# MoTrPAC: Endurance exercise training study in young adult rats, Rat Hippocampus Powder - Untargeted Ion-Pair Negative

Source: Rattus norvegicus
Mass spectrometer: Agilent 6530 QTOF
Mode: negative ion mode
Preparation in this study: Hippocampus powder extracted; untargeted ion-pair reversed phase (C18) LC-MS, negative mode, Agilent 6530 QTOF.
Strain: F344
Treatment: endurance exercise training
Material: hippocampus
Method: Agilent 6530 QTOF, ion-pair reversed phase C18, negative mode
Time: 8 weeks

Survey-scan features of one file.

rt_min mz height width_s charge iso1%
7.01 656.052 1.6e3 8 - -
7.01 1021.117 1.5e3 5 - -
7.01 350.039 1.5e3 11 - -
7.01 925.077 1.5e3 7 - -
7.01 805.980 1.4e3 8 - -
7.01 580.061 1.2e3 7 - -
7.01 1120.157 1.1e3 5 - -
7.01 1119.092 9.5e2 5 - -
7.03 96.970 3.2e3 14 - -
7.03 589.991 2.5e3 9 - -
7.03 692.052 2.2e3 7 - -
7.03 486.047 2.2e3 8 - -
7.03 1051.948 2.1e3 12 - -
7.03 1135.051 1.8e3 4 - -
7.03 474.980 1.5e3 12 - -
7.03 826.028 1.2e3 5 - -
7.03 790.028 1.1e3 8 - -
7.03 933.932 1.1e3 6 - -
7.03 693.985 1.0e3 7 - -
7.03 423.025 8.9e2 6 - -
7.05 550.111 2.6e3 7 1 30
7.05 496.962 2.0e3 8 - -
7.05 410.062 1.5e3 17 - -
7.05 687.969 1.0e3 9 - -
7.05 924.005 1.0e3 5 - -
7.05 581.988 9.0e2 9 - -
7.06 362.987 1.4e3 11 - -
7.06 572.093 1.3e3 4 - -
7.06 401.024 1.0e3 12 - -
7.08 957.969 1.0e3 25 - -
7.08 268.916 9.8e2 20 - -
7.10 328.938 1.9e3 9 - -
7.10 1037.934 1.6e3 12 - -
7.10 399.006 1.1e3 6 - -
7.10 423.008 1.0e3 6 - -
7.10 243.028 9.9e2 8 - -
7.10 481.007 9.3e2 5 - -
7.11 672.259 1.9e3 6 - -
7.11 146.967 1.3e3 4 - -
7.13 914.100 4.0e3 5 1 23
